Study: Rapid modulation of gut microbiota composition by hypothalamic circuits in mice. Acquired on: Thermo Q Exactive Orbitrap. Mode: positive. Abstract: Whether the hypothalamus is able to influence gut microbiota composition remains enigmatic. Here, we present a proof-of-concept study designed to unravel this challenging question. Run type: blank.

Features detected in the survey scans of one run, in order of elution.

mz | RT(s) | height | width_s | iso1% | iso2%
413.8808 | 1557 | 1.2e4 | 70 | - | -
153.0654 | 1557 | 1.1e4 | 26 | - | -
108.0681 | 1560 | 4.0e5 | 16 | - | -
83.0814 | 1563 | 1.0e5 | 19 | - | -
136.0617 | 1563 | 6.7e4 | 29 | - | -
74.0948 | 1563 | 2.2e4 | 87 | - | -
201.9140 | 1563 | 2.1e4 | 19 | - | -
369.9298 | 1563 | 1.5e4 | 118 | - | -
309.8694 | 1563 | 1.4e4 | 128 | - | -
67.0418 | 1566 | 3.5e5 | 54 | - | -
208.9182 | 1566 | 1.6e5 | 218 | - | -
277.9216 | 1566 | 9.9e4 | 205 | - | -
250.9027 | 1566 | 4.9e4 | 192 | - | -
142.9385 | 1566 | 2.9e4 | 157 | - | -
300.9973 | 1566 | 2.4e4 | 61 | - | -
225.1958 | 1566 | 1.4e4 | 32 | - | -
389.2574 | 1566 | 1.4e4 | 42 | - | -
268.9464 | 1566 | 1.4e4 | 26 | - | -
210.9163 | 1566 | 1.4e4 | 58 | - | -
112.1120 | 1566 | 1.2e4 | 29 | - | -
156.0767 | 1566 | 1.2e4 | 87 | - | -
175.9930 | 1566 | 1.1e4 | 32 | - | -
158.9124 | 1566 | 1.1e4 | 26 | - | -
196.9944 | 1566 | 1.0e4 | 38 | - | -
96.0637 | 1569 | 3.8e5 | 58 | - | -
74.0601 | 1569 | 3.5e5 | 42 | - | -
137.9872 | 1569 | 1.8e4 | 64 | - | -
65.0262 | 1569 | 1.8e4 | 392 | - | -
238.0271 | 1569 | 1.7e4 | 173 | - | -
146.0924 | 1569 | 1.6e4 | 96 | - | -
228.2319 | 1569 | 1.6e4 | 119 | - | -
238.9707 | 1569 | 1.2e4 | 55 | - | -
85.0842 | 1573 | 1.9e4 | 151 | - | -
334.8212 | 1573 | 1.6e4 | 22 | - | -
151.0865 | 1573 | 1.4e4 | 93 | - | -
143.1178 | 1573 | 1.3e4 | 61 | - | -
192.1381 | 1573 | 1.3e4 | 29 | - | -
98.9187 | 1573 | 1.0e4 | 38 | - | -
60.0447 | 1576 | 2.3e5 | 42 | - | -
238.0990 | 1576 | 5.7e4 | 61 | - | -
164.1069 | 1576 | 2.4e4 | 35 | - | -
126.0774 | 1576 | 2.2e4 | 125 | - | -
240.1438 | 1576 | 1.8e4 | 70 | - | -
224.0833 | 1576 | 1.6e4 | 48 | - | -
115.1229 | 1576 | 1.6e4 | 125 | - | -
136.0757 | 1576 | 1.6e4 | 138 | - | -
351.8540 | 1576 | 1.5e4 | 77 | - | -
213.1596 | 1576 | 1.3e4 | 35 | - | -
157.1334 | 1576 | 1.3e4 | 29 | - | -
160.1331 | 1576 | 1.3e4 | 32 | - | -
133.1051 | 1576 | 1.2e4 | 22 | - | -
152.0997 | 1576 | 1.1e4 | 26 | - | -
196.1260 | 1579 | 1.5e4 | 19 | - | -
277.9098 | 1579 | 1.3e4 | 115 | - | -
101.0726 | 1579 | 1.2e4 | 183 | - | -
143.9584 | 1579 | 1.2e4 | 51 | - | -
157.1083 | 1579 | 1.2e4 | 29 | - | -
192.9444 | 1582 | 3.7e5 | 218 | - | -
66.0340 | 1582 | 2.4e5 | 74 | - | -
103.9551 | 1582 | 1.0e5 | 520 | - | -
293.8956 | 1582 | 6.2e4 | 183 | - | -
82.0526 | 1582 | 5.8e4 | 22 | - | -
134.9664 | 1582 | 3.9e4 | 212 | - | -
362.8984 | 1582 | 2.7e4 | 196 | - | -
206.1902 | 1582 | 1.4e4 | 38 | - | -
64.0181 | 1582 | 1.3e4 | 19 | - | -
208.1331 | 1582 | 1.2e4 | 29 | - | -
84.0442 | 1586 | 2.1e4 | 80 | - | -
248.9566 | 1586 | 1.5e4 | 71 | - | -
273.9785 | 1586 | 1.4e4 | 58 | - | -
118.1225 | 1586 | 1.2e4 | 35 | - | -
67.0418 | 1592 | 3.2e5 | 13 | - | -
131.5334 | 1592 | 1.5e4 | 45 | - | -
60.0447 | 1598 | 2.4e5 | 55 | - | -
136.0617 | 1598 | 8.4e4 | 58 | - | -
267.9624 | 1598 | 7.6e4 | 250 | - | -
226.9359 | 1598 | 7.3e4 | 276 | - | -
266.8765 | 1598 | 3.9e4 | 35 | - | -
224.8921 | 1598 | 2.8e4 | 131 | - | -
378.8727 | 1598 | 2.3e4 | 141 | - | -
284.8943 | 1598 | 2.2e4 | 160 | - | -
222.9542 | 1598 | 2.0e4 | 202 | - | -
276.8626 | 1598 | 1.9e4 | 83 | - | -
147.9773 | 1598 | 1.4e4 | 26 | - | -
113.1072 | 1598 | 1.2e4 | 32 | - | -
79.9898 | 1601 | 4.1e5 | 80 | - | -
67.0418 | 1601 | 3.6e5 | 19 | - | -
165.9254 | 1601 | 1.1e5 | 202 | - | -
82.0526 | 1601 | 6.7e4 | 35 | - | -
233.9706 | 1601 | 3.9e4 | 42 | - | -
167.9224 | 1601 | 3.5e4 | 202 | - | -
301.8844 | 1601 | 3.4e4 | 154 | - | -
252.8997 | 1601 | 2.3e4 | 119 | - | -
227.9254 | 1601 | 2.3e4 | 205 | - | -
190.0197 | 1601 | 2.0e4 | 263 | - | -
153.0109 | 1601 | 1.7e4 | 353 | - | -
304.1749 | 1601 | 1.2e4 | 16 | - | -
97.0670 | 1601 | 1.1e4 | 32 | - | -
181.8992 | 1605 | 4.2e4 | 74 | - | -
144.9761 | 1605 | 2.2e4 | 122 | - | -
240.1439 | 1605 | 1.5e4 | 13 | - | -
91.0416 | 1605 | 1.4e4 | 141 | - | -
183.9819 | 1605 | 1.4e4 | 96 | - | -
123.0995 | 1605 | 1.3e4 | 67 | - | -
328.8455 | 1605 | 1.3e4 | 29 | - | -
92.0024 | 1605 | 1.1e4 | 51 | - | -
106.0862 | 1605 | 1.1e4 | 32 | - | -
123.9714 | 1608 | 2.5e4 | 125 | - | -
234.9562 | 1608 | 2.0e4 | 250 | - | -
64.0181 | 1608 | 1.8e4 | 13 | - | -
89.0426 | 1608 | 1.5e4 | 19 | - | -
112.0617 | 1608 | 1.3e4 | 26 | - | -
225.8809 | 1608 | 1.2e4 | 26 | - | -
169.0606 | 1608 | 1.0e4 | 16 | - | -
137.9873 | 1611 | 1.7e4 | 42 | - | -
163.1327 | 1611 | 1.6e4 | 29 | - | -
67.0373 | 1611 | 1.3e4 | 13 | - | -
138.1025 | 1614 | 1.4e4 | 42 | - | -
125.0821 | 1614 | 1.3e4 | 19 | - | -
139.1190 | 1618 | 1.6e5 | 61 | - | -
110.0200 | 1618 | 9.0e4 | 93 | - | -
124.1001 | 1618 | 7.6e4 | 224 | - | -
176.1134 | 1618 | 1.4e4 | 77 | - | -
83.0404 | 1621 | 1.4e5 | 39 | - | -
81.0649 | 1621 | 4.1e4 | 29 | - | -
223.8838 | 1621 | 1.9e4 | 80 | - | -
332.8241 | 1621 | 1.7e4 | 93 | - | -
64.0181 | 1621 | 1.5e4 | 22 | - | -
342.9306 | 1621 | 1.5e4 | 129 | - | -
170.0923 | 1621 | 9.8e3 | 38 | - | -
334.8213 | 1624 | 1.8e4 | 51 | - | -
274.8657 | 1627 | 3.1e4 | 58 | - | -
265.8886 | 1627 | 1.3e4 | 77 | - | -
120.0807 | 1627 | 1.2e4 | 32 | - | -
354.9311 | 1627 | 1.1e4 | 35 | - | -
123.9407 | 1630 | 3.7e5 | 128 | - | -
134.0633 | 1630 | 8.4e4 | 51 | - | -
83.0747 | 1630 | 1.9e4 | 35 | - | -
83.0461 | 1630 | 1.9e4 | 119 | - | -
144.9878 | 1630 | 1.9e4 | 26 | - | -
139.1228 | 1630 | 1.3e4 | 32 | - | -
67.0419 | 1634 | 3.2e5 | 22 | - | -
83.0396 | 1634 | 1.4e5 | 26 | - | -
121.0395 | 1634 | 1.4e4 | 29 | - | -
207.9506 | 1634 | 1.4e4 | 83 | - | -
359.8432 | 1634 | 1.3e4 | 61 | - | -
196.9952 | 1634 | 1.2e4 | 26 | - | -
60.0810 | 1637 | 2.1e5 | 45 | - | -
82.0525 | 1637 | 7.6e4 | 13 | - | -
393.2964 | 1637 | 1.4e4 | 51 | - | -
146.1367 | 1637 | 1.2e4 | 32 | - | -
307.8020 | 1637 | 1.1e4 | 16 | - | -
200.9719 | 1637 | 1.1e4 | 16 | - | -
240.9434 | 1640 | 8.6e4 | 244 | - | -
318.9069 | 1640 | 1.3e4 | 45 | - | -
224.0833 | 1640 | 1.3e4 | 55 | - | -
234.9095 | 1640 | 1.3e4 | 80 | - | -
219.9438 | 1640 | 1.0e4 | 26 | - | -
77.0912 | 1640 | 9.7e3 | 26 | - | -
108.0807 | 1643 | 2.0e4 | 26 | - | -
246.8886 | 1643 | 1.6e4 | 29 | - | -
169.0970 | 1643 | 1.4e4 | 22 | - | -
146.0923 | 1643 | 1.1e4 | 26 | - | -
70.0652 | 1646 | 1.6e4 | 45 | - | -
159.0740 | 1646 | 1.4e4 | 45 | - | -
143.1177 | 1646 | 1.0e4 | 29 | - | -
60.0810 | 1650 | 2.6e5 | 22 | 6 | -
83.0443 | 1650 | 1.8e4 | 48 | - | -
166.1225 | 1650 | 1.5e4 | 22 | - | -
304.1749 | 1650 | 1.4e4 | 64 | - | -
222.1485 | 1650 | 9.6e3 | 38 | - | -
67.0419 | 1653 | 2.9e5 | 16 | - | -
108.0572 | 1653 | 1.5e4 | 29 | - | -
84.0624 | 1656 | 5.5e4 | 32 | - | -
62.0603 | 1656 | 2.8e4 | 58 | - | -
95.0359 | 1656 | 2.3e4 | 71 | - | -
83.0758 | 1656 | 1.4e4 | 26 | - | -
342.9108 | 1656 | 1.2e4 | 42 | - | -
69.0448 | 1659 | 1.6e5 | 161 | - | -
81.0423 | 1659 | 1.1e5 | 35 | - | -
83.0681 | 1659 | 2.8e4 | 54 | - | -
202.1226 | 1659 | 2.1e4 | 93 | - | -
234.0767 | 1659 | 1.8e4 | 122 | - | -
329.9178 | 1659 | 1.2e4 | 26 | - | -
240.0962 | 1659 | 1.1e4 | 90 | - | -
231.9941 | 1659 | 1.0e4 | 19 | - | -
83.0693 | 1663 | 4.2e4 | 29 | - | -
137.9872 | 1663 | 2.5e4 | 148 | - | -
158.0928 | 1663 | 1.1e4 | 42 | - | -
67.0418 | 1666 | 3.9e5 | 26 | - | -
141.1134 | 1666 | 3.6e5 | 61 | - | -
66.0340 | 1666 | 2.4e5 | 26 | - | -
120.0556 | 1666 | 2.4e5 | 234 | - | -
209.9459 | 1666 | 1.8e5 | 315 | - | -
60.0447 | 1666 | 1.7e5 | 48 | - | -
134.0633 | 1666 | 7.7e4 | 74 | - | -
199.9170 | 1666 | 6.7e4 | 225 | - | -
81.0648 | 1666 | 5.6e4 | 19 | - | -
126.0661 | 1666 | 4.2e4 | 202 | - | -
198.9783 | 1666 | 4.1e4 | 135 | - | -
